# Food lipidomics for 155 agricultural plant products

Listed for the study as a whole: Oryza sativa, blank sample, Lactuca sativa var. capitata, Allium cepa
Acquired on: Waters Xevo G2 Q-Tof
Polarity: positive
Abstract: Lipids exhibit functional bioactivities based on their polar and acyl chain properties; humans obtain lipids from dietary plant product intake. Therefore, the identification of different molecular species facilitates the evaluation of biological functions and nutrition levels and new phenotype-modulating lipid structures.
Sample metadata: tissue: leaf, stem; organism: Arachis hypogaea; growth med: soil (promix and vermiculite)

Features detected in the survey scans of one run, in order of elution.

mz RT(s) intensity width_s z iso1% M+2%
536.438 559 9.9e2 15 - - -
831.729 559 9.7e2 3 - - -
832.719 559 9.4e2 5 - - -
747.597 559 8.2e2 4 - - -
716.525 560 4.0e2 9 - - -
778.754 561 1.2e3 4 - - -
916.825 561 1.0e3 6 - - -
720.665 561 9.2e2 7 1 51 -
691.510 561 5.4e2 8 - - -
782.561 561 3.6e2 10 - - -
736.691 561 1.0e3 9 - - -
392.291 561 5.0e2 8 - - -
301.215 561 3.9e2 6 - - -
688.479 561 3.3e2 6 - - -
942.852 562 1.4e3 3 1 52 -
410.393 562 7.6e2 2 - - -
723.685 562 5.5e2 5 - - -
715.499 562 3.7e2 2 - - -
894.537 562 3.6e2 5 - - -
735.673 562 4.7e2 8 - - -
867.819 562 4.1e2 7 - - -
1371.260 563 1.3e3 4 1 101 46
1359.257 563 9.7e2 8 1 98 -
708.651 563 5.3e2 9 - - -
183.150 563 4.6e2 12 - - -
990.944 564 6.2e2 5 - - -
907.857 564 5.1e2 7 - - -
778.780 564 3.2e2 6 - - -
822.788 565 1.3e3 6 - - -
722.674 565 9.0e2 7 1 44 -
821.778 565 8.8e2 7 - - -
708.664 565 6.1e2 10 - - -
907.829 565 4.8e2 4 - - -
808.814 565 4.5e2 10 - - -
279.158 565 4.4e2 7 - - -
759.572 565 4.1e2 7 - - -
850.783 565 3.2e2 5 - - -
410.385 566 1.3e3 10 - - -
170.132 566 1.1e3 12 - - -
169.136 566 9.1e2 9 - - -
714.500 566 7.9e2 6 - - -
809.790 566 7.9e2 3 - - -
682.652 566 7.5e2 10 1 53 -
1348.243 566 4.4e2 5 - - -
737.710 566 4.4e2 7 - - -
483.493 567 1.9e3 8 1 33 -
1007.907 567 1.2e3 5 1 50 -
808.778 567 6.4e2 5 - - -
500.511 567 5.9e2 5 - - -
1361.294 567 5.5e2 7 - - -
301.210 567 4.7e2 7 - - -
756.549 567 4.6e2 14 - - -
838.820 567 1.0e3 4 - - -
1006.890 567 9.6e2 10 - - -
931.842 567 7.0e2 5 - - -
933.859 567 5.1e2 7 - - -
932.862 567 4.6e2 8 - - -
821.813 567 4.5e2 3 - - -
125.112 567 4.5e2 7 - - -
1022.901 568 5.3e2 4 - - -
990.921 568 5.3e2 5 - - -
688.481 568 3.2e2 5 - - -
866.811 569 7.8e2 4 - - -
894.823 569 3.9e2 6 - - -
911.839 569 1.8e3 7 - - -
768.757 569 1.3e3 5 1 75 -
690.510 569 1.3e3 27 - - -
714.513 569 8.5e2 9 - - -
562.532 569 8.3e2 9 - - -
909.640 569 7.3e2 6 - - -
614.568 569 5.6e2 7 - - -
1046.942 569 3.7e2 7 - - -
718.535 569 3.5e2 4 - - -
575.506 570 5.2e2 3 - - -
716.518 570 5.1e2 6 - - -
203.186 570 4.3e2 9 - - -
910.656 570 3.9e2 5 - - -
859.796 571 1.3e3 5 - - -
871.560 571 8.9e2 5 - - -
630.595 571 7.6e2 8 1 45 -
758.563 571 7.0e2 7 - - -
979.852 571 6.2e2 6 - - -
769.750 571 5.8e2 3 - - -
907.640 571 5.3e2 6 - - -
978.843 571 4.9e2 4 - - -
613.569 571 1.4e3 4 - - -
937.851 571 1.2e3 5 1 27 -
952.877 571 1.0e3 2 - - -
969.852 572 1.8e3 4 1 52 12
913.774 572 9.8e2 7 1 81 -
859.776 572 7.3e2 5 - - -
922.841 572 6.0e2 6 1 60 -
1024.897 572 4.8e2 5 - - -
978.888 572 4.7e2 5 - - -
929.732 573 3.7e2 3 1 54 -
845.788 573 6.7e2 3 1 54 -
338.341 573 5.7e2 3 - - -
1010.898 573 5.5e2 3 - - -
756.538 573 3.2e2 5 - - -
893.518 574 6.5e2 2 - - -
894.541 574 3.5e2 4 - - -
386.393 574 8.1e2 2 - - -
936.871 574 6.8e2 2 - - -
301.214 574 5.0e2 5 - - -
392.292 574 4.5e2 7 - - -
997.897 575 5.8e2 4 - - -
199.171 575 3.9e2 5 - - -
838.799 575 3.4e2 4 - - -
892.839 575 3.2e2 4 - - -
691.498 575 5.8e2 3 - - -
932.854 576 7.2e2 4 - - -
114.094 576 5.6e2 1 - - -
844.772 576 4.2e2 2 - - -
971.872 576 6.7e2 5 1 81 -
427.381 576 6.2e2 2 - - -
729.980 576 3.8e2 2 - - -
537.446 576 3.4e2 9 - - -
997.883 576 1.0e3 3 - - -
188.960 576 1.1e3 2 - - -
697.663 576 8.7e2 2 - - -
893.526 576 7.9e2 1 - - -
169.139 576 6.7e2 7 - - -
688.486 576 4.6e2 3 - - -
1000.889 576 3.7e2 3 - - -
871.569 577 1.0e3 6 1 48 -
111.093 577 9.6e2 4 - - -
303.224 577 5.6e2 1 - - -
125.107 577 4.6e2 9 - - -
155.121 577 3.6e2 2 - - -
1459.959 577 4.0e2 1 1 82 -
410.388 577 3.3e2 3 - - -
958.860 578 1.4e3 4 - - -
1007.908 578 3.8e2 3 - - -
766.745 578 1.5e3 5 - - -
759.579 578 4.6e2 2 - - -
183.149 578 4.2e2 5 - - -
151.125 578 4.1e2 4 - - -
1098.965 578 3.9e2 1 - - -
171.151 578 5.7e2 4 - - -
537.436 578 4.8e2 2 - - -
999.922 578 4.5e2 3 - - -
281.248 578 3.4e2 2 - - -
450.354 578 3.2e2 1 - - -
1021.868 579 1.7e3 2 - - -
930.843 579 1.2e3 2 - - -
690.503 579 8.2e2 3 - - -
782.560 579 4.5e2 2 - - -
998.882 579 8.6e2 5 - - -
689.692 579 7.9e2 5 - - -
978.888 579 4.6e2 3 - - -
553.435 579 3.7e2 1 - - -
171.139 579 6.3e2 2 - - -
714.513 579 5.2e2 2 - - -
895.521 579 4.1e2 3 - - -
958.874 579 1.0e3 2 - - -
767.760 579 6.3e2 1 - - -
392.286 579 5.7e2 2 - - -
730.480 579 4.8e2 2 2 94 -
125.111 579 4.4e2 8 - - -
279.161 579 3.8e2 2 - - -
1006.897 580 5.2e2 2 - - -
155.114 580 4.5e2 3 - - -
856.795 580 4.3e2 2 - - -
690.695 580 4.2e2 3 - - -
535.421 580 3.9e2 2 - - -
747.609 580 9.4e2 6 - - -
383.367 580 6.1e2 4 - - -
427.385 580 4.0e2 2 - - -
918.849 581 1.0e3 5 - - -
114.092 581 4.3e2 2 - - -
892.841 581 3.4e2 2 - - -
188.959 581 9.7e2 8 - - -
767.748 581 5.5e2 2 - - -
129.105 581 3.6e2 1 - - -
1026.841 581 3.4e2 5 - - -
690.503 581 1.1e3 5 - - -
1112.742 581 8.3e2 1 - - -
427.375 581 7.4e2 3 - - -
1023.889 581 6.8e2 1 - - -
207.157 581 3.9e2 3 - - -
149.025 581 1.0e3 12 - - -
995.913 581 5.1e2 1 - - -
886.788 581 3.3e2 2 - - -
893.532 582 7.5e2 1 - - -
748.621 582 4.4e2 3 - - -
952.861 582 4.2e2 2 - - -
1109.764 582 3.4e2 1 - - -
907.847 582 3.3e2 2 - - -
994.873 582 1.1e3 5 1 63 -
748.609 582 6.2e2 3 - - -
392.292 582 5.2e2 2 - - -
1110.765 582 4.0e2 3 - - -
885.792 582 3.6e2 2 - - -
696.681 582 3.3e2 3 - - -
714.502 582 7.5e2 3 1 38 -
301.220 582 5.7e2 2 - - -
536.445 582 4.6e2 3 - - -
756.543 582 3.9e2 6 - - -
900.823 582 3.9e2 1 - - -
824.769 583 3.9e2 2 - - -
1049.917 583 3.8e2 4 1 45 -
1047.904 583 3.5e2 3 - - -
1061.893 583 1.7e3 7 - - -
1025.826 583 6.1e2 3 - - -
1111.762 583 4.1e2 2 - - -
279.163 583 3.7e2 3 - - -
183.153 583 4.3e2 5 - - -
995.867 583 9.9e2 1 - - -
872.576 583 6.1e2 2 - - -
949.684 583 5.8e2 1 - - -
118.088 583 5.3e2 3 - - -
613.564 583 3.7e2 2 - - -
167.035 583 3.4e2 5 - - -
139.126 584 4.0e2 9 - - -
922.869 584 3.9e2 4 - - -
1046.883 584 3.4e2 3 - - -
190.959 584 9.4e2 4 - - -
882.820 584 4.8e2 2 - - -
125.106 584 3.4e2 3 - - -
758.576 585 7.5e2 2 - - -
899.831 585 5.7e2 1 - - -
500.512 585 5.4e2 2 - - -
997.685 585 3.5e2 3 - - -
913.770 585 5.1e2 3 - - -
301.221 585 4.5e2 2 - - -
129.102 585 5.3e2 4 - - -
392.290 585 4.3e2 6 - - -
1024.903 585 1.1e3 2 1 58 -
949.834 585 6.4e2 4 - - -
846.707 585 6.3e2 3 - - -
921.861 585 4.5e2 2 - - -
860.817 586 7.4e2 6 1 61 -
861.797 586 4.3e2 3 - - -
537.439 586 4.1e2 4 - - -
996.899 586 4.0e2 5 - - -
885.830 586 3.9e2 4 - - -
906.856 586 7.0e2 5 - - -
730.987 586 5.0e2 5 - - -
500.519 587 7.3e2 2 - - -
798.756 587 3.7e2 3 - - -
169.134 587 1.1e3 11 - - -
874.824 587 7.0e2 6 - - -
279.158 587 6.6e2 2 - - -
884.824 587 6.4e2 4 - - -
301.216 587 4.9e2 5 - - -
688.487 587 4.5e2 5 - - -
483.490 588 1.8e3 5 1 27 -
296.259 588 1.3e3 7 - - -
171.144 588 8.1e2 5 - - -
985.889 588 6.8e2 8 - - -
907.851 588 6.1e2 3 - - -
935.680 588 6.1e2 6 - - -
167.034 588 4.0e2 5 - - -
850.806 588 3.9e2 6 - - -
861.826 588 3.7e2 4 - - -
551.553 588 1.4e3 5 1 49 -
568.580 588 8.3e2 6 - - -
798.796 588 4.2e2 8 - - -
867.744 588 3.6e2 5 - - -
889.856 589 1.2e3 7 - - -
944.864 589 1.1e3 6 1 53 -
937.677 589 6.9e2 5 1 47 -
874.859 589 6.0e2 8 - - -
484.506 589 4.3e2 5 - - -
1048.920 589 3.7e2 4 - - -
1062.924 589 3.3e2 5 - - -
568.420 590 5.7e2 3 - - -
114.092 590 4.5e2 5 - - -
921.841 590 4.3e2 5 - - -
128.106 591 5.8e2 5 - - -
712.484 591 5.5e2 6 - - -
207.159 591 5.1e2 7 - - -
1001.697 592 1.9e3 7 1 43 -
999.715 592 9.7e2 4 - - -
872.590 592 5.0e2 4 - - -
1012.925 592 4.7e2 4 - - -
301.212 592 3.9e2 5 - - -
151.125 592 3.6e2 10 - - -
1427.957 592 3.6e2 6 - - -
1000.704 593 7.4e2 5 - - -
915.786 593 6.7e2 7 1 53 -
925.863 593 4.9e2 5 - - -
1023.914 593 4.7e2 5 - - -
398.390 593 3.5e2 5 - - -
852.794 593 5.1e2 10 - - -
939.866 593 4.5e2 9 - - -
613.576 593 3.9e2 4 - - -
630.604 593 3.3e2 6 - - -
427.380 594 7.1e2 7 - - -
190.961 594 6.3e2 6 - - -
631.583 594 3.9e2 5 - - -
427.370 594 5.8e2 5 - - -
935.861 594 5.4e2 3 - - -
614.573 594 4.8e2 2 - - -
397.385 595 1.7e3 5 - - -
188.958 595 8.6e2 8 - - -
718.525 595 3.4e2 4 - - -
428.379 595 4.4e2 4 - - -
859.795 595 4.1e2 4 - - -
934.858 596 9.5e2 4 - - -
973.888 596 7.5e2 6 - - -
758.565 596 6.2e2 2 - - -
129.102 596 5.2e2 7 - - -
808.812 596 4.4e2 6 - - -
938.886 596 3.6e2 5 - - -
690.507 596 1.0e3 14 - - -
951.877 596 7.9e2 2 - - -
536.433 596 6.6e2 3 - - -
973.916 596 5.8e2 4 - - -
397.381 596 8.8e2 3 - - -
974.894 596 8.5e2 6 - - -
960.883 596 5.7e2 4 - - -
338.346 596 4.9e2 7 - - -
940.881 596 4.1e2 1 - - -
895.864 596 3.6e2 4 - - -
695.465 596 3.3e2 12 - - -
899.839 596 1.7e3 5 1 40 -
871.578 596 1.2e3 5 - - -
960.893 596 5.7e2 2 - - -
936.837 596 4.4e2 3 - - -
718.542 596 4.4e2 2 - - -
691.510 597 8.5e2 2 - - -
858.815 597 7.8e2 2 - - -
893.528 597 5.3e2 10 - - -
953.900 597 5.2e2 2 - - -
716.511 597 4.5e2 8 - - -
118.089 597 3.5e2 1 - - -
149.028 597 8.1e2 1 - - -
170.123 597 6.1e2 2 - - -
848.828 597 5.4e2 3 - - -
859.803 597 4.6e2 2 - - -
900.798 597 4.2e2 2 - - -
1056.980 597 4.1e2 5 - - -
139.122 597 3.7e2 5 - - -
1008.887 597 9.3e2 3 1 90 -
894.847 597 7.1e2 3 - - -
846.825 597 6.7e2 2 - - -
984.904 597 6.2e2 3 - - -
939.849 598 7.2e2 3 - - -
788.831 598 3.6e2 3 - - -
190.956 598 1.0e3 4 - - -
392.287 598 6.1e2 4 - - -
894.554 598 5.5e2 2 - - -
952.886 598 3.2e2 1 - - -
959.850 598 4.9e2 2 - - -
575.514 598 3.8e2 2 - - -
932.846 599 6.9e2 2 - - -
111.097 599 5.5e2 2 - - -
1049.925 599 5.0e2 2 - - -
806.827 599 5.0e2 3 - - -
409.380 599 1.2e3 4 - - -
895.827 599 5.7e2 2 - - -
536.440 599 5.4e2 2 - - -
858.789 599 4.5e2 3 - - -
125.111 599 3.9e2 4 - - -
450.352 599 3.7e2 3 - - -
183.148 599 7.5e2 3 - - -
946.861 599 4.6e2 3 - - -
301.214 599 6.2e2 2 - - -
695.452 599 3.6e2 2 - - -
859.807 599 3.4e2 2 1 43 -
894.543 600 9.2e2 2 1 32 -
872.591 600 6.9e2 2 - - -
139.126 600 4.7e2 4 - - -
1008.910 600 4.7e2 3 - - -
805.846 600 6.1e2 3 - - -
279.163 600 4.8e2 3 - - -
188.957 600 8.4e2 2 - - -
392.280 600 6.6e2 3 - - -
338.337 600 5.7e2 3 - - -
536.435 600 4.7e2 1 - - -
688.488 600 4.4e2 3 - - -
167.029 600 4.3e2 4 - - -
170.130 600 1.4e3 15 - - -
959.886 600 1.1e3 6 - - -
797.787 600 7.9e2 5 - - -
898.827 600 5.6e2 2 - - -
690.714 601 1.6e3 3 1 67 -
998.883 601 6.8e2 3 - - -
207.164 601 4.8e2 3 - - -
199.172 601 4.5e2 3 - - -
797.798 601 8.4e2 2 - - -
805.828 601 6.8e2 1 - - -
893.540 601 5.6e2 3 - - -
796.745 601 4.8e2 2 - - -
1037.919 601 4.3e2 3 - - -
128.108 601 5.1e2 6 - - -
129.103 601 4.7e2 11 - - -
894.565 601 4.5e2 2 - - -
960.906 601 4.3e2 2 - - -
920.872 601 4.2e2 2 1 81 -
169.135 601 7.4e2 6 - - -
410.389 601 6.1e2 6 - - -
1427.994 601 3.6e2 2 - - -
674.683 602 6.3e2 1 - - -
847.805 602 1.6e3 4 - - -
690.707 602 1.3e3 2 - - -
796.793 602 1.2e3 6 - - -
190.962 602 8.3e2 1 - - -
714.504 602 6.0e2 3 1 43 32
